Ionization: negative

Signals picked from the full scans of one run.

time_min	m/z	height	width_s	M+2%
16.19	465.339	2.2e1	11	-
16.19	926.231	1.6e1	4	-
16.20	713.198	2.7e1	3	-
16.20	102.934	1.6e1	11	-
16.20	183.856	1.3e1	8	-
16.21	325.191	3.1e1	5	-
16.22	123.903	9.1e0	6	-
16.23	216.859	2.3e1	6	-
16.24	195.814	2.3e1	6	-
16.24	339.214	1.3e1	3	-
16.24	181.870	4.5e0	4	-
16.24	783.428	1.0e1	5	-
16.24	349.245	6.1e0	5	-
16.25	807.658	1.5e1	3	-
16.25	903.709	1.2e1	4	-
16.25	713.520	5.2e0	3	-
16.25	141.923	5.1e0	4	-
16.26	114.935	1.9e1	7	-
16.26	465.334	1.5e1	5	-
16.28	236.821	2.0e1	12	-
16.29	713.200	2.2e1	3	-
16.29	267.799	9.1e0	3	-
16.29	699.520	8.7e0	5	-
16.30	113.928	4.4e1	50	-
16.30	125.932	3.1e1	5	-
16.30	197.808	3.0e1	5	-
16.30	218.828	2.7e1	9	-
16.30	184.864	2.2e1	4	-
16.30	220.823	9.1e0	3	-
16.30	927.240	8.1e0	4	-
16.30	713.185	2.9e1	12	-
16.30	638.166	5.1e0	3	-
16.31	135.894	1.8e1	5	-
16.31	714.170	1.3e1	4	-
16.31	283.795	9.2e0	5	-
16.31	217.855	8.1e0	5	-
16.32	325.185	2.4e1	7	-
16.32	742.457	2.3e1	5	-
16.32	126.931	7.1e0	5	-
16.33	144.929	2.6e1	4	-
16.33	164.837	1.6e1	6	-
16.33	888.714	9.1e0	4	-
16.34	125.929	2.7e1	13	-
16.34	808.406	8.1e0	3	-
16.35	485.293	3.3e1	12	-
16.35	195.815	2.7e1	4	-
16.35	316.787	6.1e0	5	-
16.35	723.578	6.1e0	5	-
16.35	160.845	3.1e1	20	-
16.35	481.350	2.1e1	7	-
16.35	605.281	2.1e1	3	-
16.35	669.489	1.0e1	5	-
16.35	655.271	7.5e0	3	-
16.36	575.430	1.0e1	6	-
16.36	692.551	1.0e1	5	-
16.37	184.869	2.9e1	8	-
16.38	263.169	2.6e1	11	-
16.38	707.476	1.1e1	4	-
16.39	162.842	3.4e1	15	-
16.39	806.638	2.6e1	7	-
16.39	118.931	9.1e0	4	-
16.39	221.848	8.0e0	5	-
16.40	509.340	1.4e1	3	-
16.41	114.940	1.8e1	5	-
16.41	155.865	1.0e1	4	-
16.41	101.933	4.3e1	18	-
16.41	201.859	3.8e1	14	-
16.41	425.372	2.3e1	4	-
16.41	695.533	1.1e1	6	-
16.42	901.685	3.4e1	7	-
16.42	691.552	1.5e1	4	-
16.42	699.463	6.1e0	4	-
16.43	216.855	2.1e1	7	-
16.43	424.347	1.8e1	7	-
16.43	146.945	7.1e0	6	-
16.44	197.815	3.8e1	9	-
16.45	299.250	9.1e0	5	-
16.45	597.411	8.1e0	5	-
16.46	125.933	2.7e1	6	-
16.46	132.924	1.1e1	5	-
16.46	162.847	2.5e1	4	-
16.46	693.514	1.0e1	6	-
16.47	757.426	4.3e1	2	-
16.47	293.184	3.3e1	3	-
16.47	585.404	1.0e1	5	-
16.47	457.330	9.8e0	4	-
16.48	437.339	1.4e1	3	-
16.48	256.108	8.1e0	4	-
16.49	485.302	2.8e1	4	-
16.49	199.808	2.2e1	6	-
16.49	198.864	1.7e1	12	-
16.50	218.825	1.9e1	4	-
16.50	308.753	9.1e0	4	-
16.51	902.679	2.8e1	9	-
16.51	178.853	1.1e1	6	-
16.51	295.743	1.1e1	5	-
16.51	1002.278	9.1e0	6	-
16.51	1119.870	7.1e0	3	-
16.51	518.984	7.1e0	4	-
16.51	509.350	2.7e1	4	-
16.51	114.937	1.5e1	5	-
16.51	182.986	1.4e1	4	-
16.51	637.150	1.1e1	9	-
16.51	686.534	8.1e0	5	-
16.52	125.933	2.0e1	8	-
16.52	164.841	9.5e0	7	-
16.53	195.813	2.8e1	10	-
16.53	524.361	2.7e1	6	-
16.53	184.867	2.4e1	16	-
16.53	199.804	1.7e1	5	-
16.54	197.813	3.5e1	11	-
16.54	120.999	3.4e1	4	-
16.54	160.848	3.0e1	6	-
16.54	197.860	1.0e1	6	-
16.55	715.495	1.5e1	6	-
16.55	468.330	1.0e1	4	-
16.56	669.473	3.2e1	5	-
16.56	135.899	1.6e1	5	-
16.57	613.467	3.4e1	11	-
16.57	162.843	2.3e1	7	-
16.57	918.691	5.1e0	4	-
16.57	807.640	1.8e1	5	-
16.57	691.526	1.6e1	4	-
16.57	222.843	1.1e1	5	-
16.57	150.891	1.0e1	8	-
16.57	132.927	9.1e0	4	-
16.57	915.698	7.1e0	5	-
16.58	713.498	3.9e1	8	-
16.58	712.498	1.7e1	3	-
16.59	293.184	2.3e1	6	-
16.60	101.936	3.6e1	9	-
16.60	407.274	1.3e1	7	-
16.60	199.799	1.3e1	4	-
16.60	326.192	1.2e1	4	-
16.61	681.546	1.9e1	4	-
16.61	102.938	1.3e1	7	-
16.61	249.146	8.1e0	5	-
16.62	683.506	4.1e1	5	-
16.62	118.929	1.4e1	6	-
16.62	178.845	1.1e1	7	-
16.62	901.693	3.5e1	4	-
16.62	902.683	2.7e1	6	-
16.62	481.337	2.2e1	8	-
16.62	759.627	1.8e1	5	-
16.62	349.223	9.0e0	4	-
16.62	183.859	7.1e0	4	-
16.62	1003.269	6.1e0	5	-
16.63	236.821	1.6e1	5	-
16.63	697.513	1.5e1	6	-
16.64	125.930	2.0e1	10	-
16.64	182.872	5.1e0	5	-
16.65	496.334	1.6e1	4	-
16.65	162.846	1.6e1	4	-
16.65	637.163	1.2e1	4	-
16.66	263.172	2.7e1	3	-
16.66	714.188	1.9e1	6	-
16.66	926.252	1.8e1	4	-
16.67	201.860	2.7e1	15	-
16.67	195.816	2.1e1	5	-
16.68	218.828	2.5e1	10	-
16.68	684.507	2.4e1	7	-
16.68	681.534	2.4e1	4	-
16.68	759.642	1.9e1	4	-
16.68	118.898	9.8e0	4	-
16.69	711.535	1.3e1	3	-
16.69	1001.280	1.2e1	4	-
16.69	277.149	1.0e1	5	-
16.70	669.483	1.3e1	5	-
16.71	902.696	2.7e1	9	-
16.71	293.179	2.2e1	7	-
16.71	760.628	1.6e1	4	-
16.71	235.820	1.1e1	4	-
16.72	144.927	3.2e1	7	-
16.72	713.502	2.8e1	5	-
16.72	197.812	1.6e1	5	-
16.72	714.496	1.5e1	4	-
16.72	118.929	9.1e0	3	-
16.72	710.559	6.1e0	4	-
16.74	407.271	1.3e1	3	-
16.74	425.104	1.0e1	5	-
16.75	925.236	3.2e1	5	-
16.75	325.192	2.1e1	4	-
16.75	684.523	1.9e1	3	-
16.75	220.834	1.5e1	4	-
16.76	681.525	2.6e1	7	-
16.76	485.301	2.5e1	6	-
16.76	198.869	1.2e1	6	-
16.78	639.477	1.4e1	4	-
16.79	916.631	3.8e1	4	-
16.79	182.991	1.6e1	7	-
16.79	132.996	8.1e0	5	-
16.80	325.187	2.7e1	11	-
16.80	699.503	2.0e1	5	-
16.80	667.517	1.1e1	4	-
16.80	715.185	1.0e1	9	-
16.81	201.857	2.4e1	7	-
16.81	495.339	2.4e1	4	-
16.81	120.999	6.1e0	5	-
16.82	684.529	1.9e1	4	-
16.82	114.939	1.6e1	11	-
16.82	102.936	1.2e1	3	-
16.83	120.900	8.1e0	5	-
16.84	465.345	4.5e1	8	-
16.84	406.279	4.0e1	13	-
16.84	452.336	2.8e1	4	-
16.84	184.869	1.6e1	7	-
16.84	669.529	1.5e1	3	-
16.84	637.159	1.3e1	3	-
16.84	573.436	1.7e1	4	-
16.84	692.536	1.7e1	8	-
16.84	671.514	1.3e1	4	-
16.84	195.812	1.2e1	5	-
16.84	669.432	1.1e1	5	-
16.84	239.067	1.0e1	3	-
16.85	681.533	2.0e1	3	-
16.85	114.935	1.1e1	20	-
16.85	223.036	7.1e0	5	-
16.86	325.195	2.1e1	3	-
16.86	693.550	1.8e1	6	-
16.86	383.195	1.7e1	2	-
16.86	459.334	1.4e1	5	-
16.86	162.840	1.3e1	6	-
16.87	902.676	1.3e1	4	-
16.87	150.888	1.0e1	4	-
16.87	569.399	7.1e0	6	-
16.88	807.639	3.4e1	4	-
16.88	1002.262	8.1e0	4	-
16.89	495.322	1.9e1	4	-
16.90	572.430	3.0e1	4	-
16.90	585.406	2.2e1	3	-
16.90	294.191	6.1e0	3	-
16.90	741.486	8.1e0	6	-
16.90	726.522	6.1e0	4	-
16.91	789.244	1.1e1	6	-
16.91	132.874	1.0e1	4	-
16.92	481.346	3.1e1	13	-
16.92	452.336	2.8e1	3	-
16.92	184.872	1.6e1	7	-
16.92	235.828	1.3e1	5	-
16.92	137.898	7.9e0	4	-
16.92	558.360	5.1e0	4	-
16.93	114.940	1.7e1	6	-
16.93	709.577	1.4e1	3	-
16.93	195.809	1.2e1	7	-
16.93	645.443	5.1e0	3	-
16.94	759.629	2.6e1	14	-
16.94	265.156	1.5e1	6	-
16.94	577.430	1.5e1	4	-
16.94	118.904	1.4e1	4	-
16.94	178.846	1.1e1	7	-
16.94	490.269	5.6e0	5	-
16.95	479.348	1.1e1	4	-
16.95	485.284	2.7e1	5	-
16.95	325.188	2.6e1	7	-
16.95	236.822	1.8e1	5	-
16.96	201.863	3.0e1	7	-
16.97	714.194	9.1e0	4	-
16.98	679.412	3.0e1	3	-
16.98	683.500	3.0e1	3	-
16.98	714.498	1.2e1	3	-
16.98	763.561	1.1e1	4	-
16.98	202.860	1.1e1	5	-
16.99	807.641	3.1e1	5	-
16.99	182.993	1.5e1	6	-
17.01	760.613	1.6e1	4	-
17.01	645.537	1.5e1	8	-
17.01	1001.293	1.1e1	3	-
17.01	150.892	9.1e0	4	-
17.02	925.238	3.6e1	10	-
17.02	198.870	1.6e1	6	-
17.02	216.863	1.6e1	3	-
17.03	572.429	3.5e1	10	-
17.03	325.193	2.8e1	5	-
17.03	407.272	1.7e1	4	-
17.03	125.930	1.3e1	7	-
17.04	713.191	3.2e1	31	-
17.04	118.901	3.1e1	5	-
17.04	197.811	2.7e1	7	-
17.04	162.846	2.4e1	5	-
17.04	160.846	2.3e1	3	-
17.04	901.685	2.2e1	4	-
17.04	669.513	2.1e1	5	-
17.04	132.874	1.8e1	5	-
17.04	293.187	1.7e1	3	-
17.04	486.295	1.2e1	5	-
17.04	153.873	1.1e1	4	-
17.04	916.680	7.1e0	5	-
17.05	135.899	3.8e1	9	-
17.05	219.827	1.4e1	3	-
17.05	931.705	9.1e0	4	-
17.06	915.692	1.6e1	6	-
17.06	797.594	1.4e1	3	-
17.06	118.933	8.7e0	6	-
17.06	406.273	4.4e1	13	-
17.06	201.858	3.7e1	5	-
17.06	184.870	2.2e1	8	-
17.06	249.156	6.1e0	5	-
17.07	452.419	4.1e1	4	-
17.07	438.356	2.9e1	7	-
17.07	222.847	2.4e1	6	-
17.07	219.833	1.7e1	7	-
17.07	439.374	1.6e1	6	-
17.07	132.991	8.1e0	4	-
17.07	718.940	7.1e0	3	-
17.08	887.688	9.1e0	2	-
17.08	137.011	5.1e0	5	-
17.09	237.813	1.1e1	3	-
17.10	699.515	4.6e1	8	-
17.10	807.655	3.1e1	3	-
17.10	681.523	3.0e1	9	-
17.10	692.536	1.6e1	5	-
17.10	185.870	6.1e0	2	-
17.11	183.861	8.1e0	5	-
17.12	325.188	3.1e1	3	-
17.12	232.836	1.1e1	5	-
17.12	233.157	6.1e0	6	-
17.13	485.294	3.4e1	4	-
17.14	176.844	6.1e0	5	-
17.15	759.618	2.7e1	13	-
17.15	184.865	2.3e1	6	-
17.15	649.254	2.3e1	6	-
17.15	102.937	1.4e1	7	-
17.15	497.327	1.2e1	5	-
17.16	182.990	1.2e1	3	-
17.17	150.890	2.0e1	9	-
17.17	653.503	1.8e1	4	-
17.17	1001.295	1.3e1	4	-
17.17	1338.033	1.0e1	4	-
17.17	930.714	7.0e0	5	-
17.17	763.620	1.1e1	4	-
17.17	299.269	6.1e0	4	-
17.17	947.219	6.1e0	5	-
17.18	135.895	4.4e1	4	-
17.18	713.190	2.7e1	10	-
17.18	118.931	1.3e1	4	-
17.20	807.630	3.7e1	12	-
17.20	709.563	3.1e1	9	-
17.20	599.396	2.2e1	4	-
17.21	137.892	1.7e1	19	-
17.22	807.648	2.9e1	5	-
17.22	132.875	1.1e1	5	-
17.22	714.524	1.1e1	5	-
17.23	769.483	8.1e0	6	-
17.23	201.862	3.9e1	12	-
17.23	325.189	2.8e1	18	-
17.23	902.693	1.7e1	4	-
17.23	145.927	8.1e0	6	-
17.23	573.445	7.1e0	5	-
17.24	527.445	3.4e1	8	-
17.24	137.897	2.0e1	12	-
17.24	125.933	1.1e1	6	-
17.25	160.846	1.3e1	7	-
17.26	495.342	2.4e1	3	-
17.26	711.526	1.5e1	4	-
17.27	901.697	1.5e1	11	-
17.27	145.933	6.1e0	3	-
17.28	697.524	3.9e1	6	-
17.28	485.283	3.5e1	4	-
17.28	197.816	2.3e1	7	-
17.28	150.894	1.5e1	7	-
17.28	916.726	8.1e0	4	-
17.28	759.616	2.6e1	6	-
17.29	439.381	7.1e0	4	-
17.30	437.352	2.3e1	3	-
17.30	497.304	5.1e0	5	-
17.31	699.503	4.5e1	14	-
17.31	645.528	1.4e1	4	-
17.32	195.817	1.6e1	4	-
17.32	901.683	1.3e1	6	-
17.32	655.524	7.5e0	4	-
17.33	263.163	2.5e1	3	-
17.34	132.869	1.5e1	3	-
17.34	102.935	1.4e1	10	-
17.34	760.622	1.3e1	3	-
17.34	1047.633	6.1e0	5	-
17.34	714.211	1.2e1	6	-
17.35	684.510	1.7e1	8	-
17.36	304.810	4.1e0	5	-
17.37	925.247	2.9e1	9	-
17.37	735.555	1.2e1	3	-
17.37	198.870	1.1e1	4	-
17.38	466.358	2.3e1	3	-
17.38	293.179	2.1e1	7	-
17.38	737.579	1.4e1	9	-
17.38	714.517	1.1e1	4	-
17.39	489.390	6.1e0	3	-
17.39	533.487	6.1e0	4	-
17.39	681.529	3.8e1	7	-
17.39	683.506	3.8e1	13	-
17.39	1198.929	4.1e0	5	-
17.40	236.819	3.1e1	6	-
17.40	339.208	2.4e1	14	-
17.40	197.812	2.0e1	7	-
17.40	125.932	1.5e1	7	-
17.40	719.512	1.5e1	5	-
17.40	585.392	1.3e1	6	-
17.41	807.636	3.4e1	4	-
17.41	797.615	1.4e1	6	-
17.41	723.601	1.3e1	9	-
17.41	162.844	1.2e1	5	-
